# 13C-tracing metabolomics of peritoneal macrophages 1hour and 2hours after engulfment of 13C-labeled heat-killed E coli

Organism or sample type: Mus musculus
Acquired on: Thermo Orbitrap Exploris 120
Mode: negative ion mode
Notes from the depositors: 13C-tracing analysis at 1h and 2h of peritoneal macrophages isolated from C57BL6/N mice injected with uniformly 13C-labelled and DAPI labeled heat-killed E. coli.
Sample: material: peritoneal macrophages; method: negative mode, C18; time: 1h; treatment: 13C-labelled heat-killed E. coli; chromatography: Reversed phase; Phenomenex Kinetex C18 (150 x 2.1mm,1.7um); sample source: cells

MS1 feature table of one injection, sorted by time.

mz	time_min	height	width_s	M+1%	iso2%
207.106	3.73	1.2e5	3	-	-
403.325	3.73	1.1e5	3	-	-
119.947	3.73	1.1e5	2	-	-
203.093	3.73	9.7e4	5	-	-
150.887	3.73	9.3e4	2	-	-
819.960	3.73	8.9e4	2	-	-
285.083	3.73	2.5e5	18	-	-
173.082	3.73	2.4e5	3	-	-
239.094	3.73	1.7e5	4	-	-
211.127	3.73	1.1e5	1	-	-
103.040	3.74	4.3e5	48	-	-
164.083	3.74	7.4e4	2	-	-
429.214	3.74	2.0e5	3	-	-
100.934	3.74	1.7e5	3	-	-
266.804	3.74	1.5e5	2	-	-
263.950	3.74	1.4e5	3	-	-
162.842	3.74	1.3e5	2	-	-
255.822	3.74	1.2e5	1	-	-
234.976	3.74	1.1e5	2	-	-
161.914	3.74	1.1e5	3	-	-
257.819	3.74	1.0e5	1	-	-
284.775	3.74	7.9e4	2	-	-
138.971	3.74	7.3e4	3	-	-
122.072	3.75	3.8e5	2	-	-
156.991	3.75	3.5e5	2	-	-
268.801	3.75	2.5e5	2	-	-
223.020	3.75	2.0e5	2	-	-
343.995	3.75	1.8e5	2	-	-
270.798	3.75	1.6e5	3	-	-
197.808	3.75	1.6e5	2	-	-
228.125	3.75	1.5e5	2	-	-
326.760	3.75	9.9e4	2	-	-
210.842	3.75	9.8e4	3	-	-
162.931	3.75	9.4e4	2	-	-
102.957	3.75	8.9e4	2	-	-
115.921	3.75	7.5e4	4	-	-
163.840	3.75	7.4e4	1	-	-
205.109	3.75	6.7e4	2	-	-
238.912	3.75	6.4e5	1	-	-
236.916	3.75	6.0e5	1	-	-
196.902	3.75	5.7e5	1	-	-
290.903	3.75	3.4e5	1	-	-
292.900	3.75	2.7e5	1	-	-
132.953	3.75	2.4e5	1	-	-
354.861	3.75	2.2e5	1	-	-
356.858	3.75	1.2e5	3	-	-
514.961	3.75	9.3e4	2	-	-
165.837	3.75	7.9e4	1	-	-
215.129	3.75	7.0e4	3	-	-
214.922	3.76	2.5e5	3	-	-
520.950	3.76	1.4e5	2	-	-
216.919	3.76	1.1e5	3	-	-
185.118	3.76	8.3e4	4	-	-
243.160	3.76	8.0e4	1	-	-
201.893	3.76	5.7e5	3	-	-
238.892	3.76	5.3e5	2	-	-
119.924	3.76	3.9e5	1	-	-
522.783	3.76	2.2e5	1	-	-
171.103	3.76	1.9e5	6	-	-
242.176	3.76	1.7e5	1	-	-
404.208	3.76	1.7e5	1	-	-
524.779	3.76	1.6e5	1	-	-
260.874	3.76	1.2e5	2	-	-
202.890	3.76	1.0e5	2	-	-
243.069	3.76	1.0e5	2	-	-
236.856	3.76	9.1e4	2	-	-
120.923	3.76	8.7e4	1	-	-
168.972	3.76	8.0e4	1	-	-
245.152	3.76	7.7e4	1	-	-
124.966	3.76	7.3e4	1	-	-
100.968	3.77	4.0e5	2	-	-
382.843	3.77	3.7e5	1	-	-
482.255	3.77	3.4e5	3	53	-
538.751	3.77	2.8e5	1	-	-
280.866	3.77	2.7e5	2	-	-
240.077	3.77	2.2e5	16	-	-
384.839	3.77	1.9e5	1	-	-
540.748	3.77	1.7e5	1	-	-
500.779	3.77	1.6e5	1	-	-
115.040	3.77	1.4e5	43	-	-
234.859	3.77	1.3e5	2	-	-
502.775	3.77	1.3e5	1	-	-
125.900	3.77	1.2e5	3	-	-
174.954	3.77	1.1e5	2	-	-
236.817	3.77	1.0e5	6	-	-
123.969	3.77	9.9e4	2	-	-
322.877	3.77	9.8e4	3	-	-
262.909	3.77	9.3e4	2	-	-
294.815	3.77	7.6e4	2	-	-
292.818	3.77	6.8e4	2	-	-
462.816	3.77	6.7e4	1	-	-
474.793	3.77	5.4e5	2	32	89
234.820	3.77	3.4e5	2	-	-
454.787	3.77	2.6e5	2	23	80
123.902	3.77	2.6e5	5	-	-
103.004	3.77	2.0e5	3	-	-
420.972	3.77	1.7e5	3	-	-
420.806	3.77	1.3e5	2	-	-
478.786	3.77	1.3e5	1	-	-
235.820	3.77	8.6e4	2	-	-
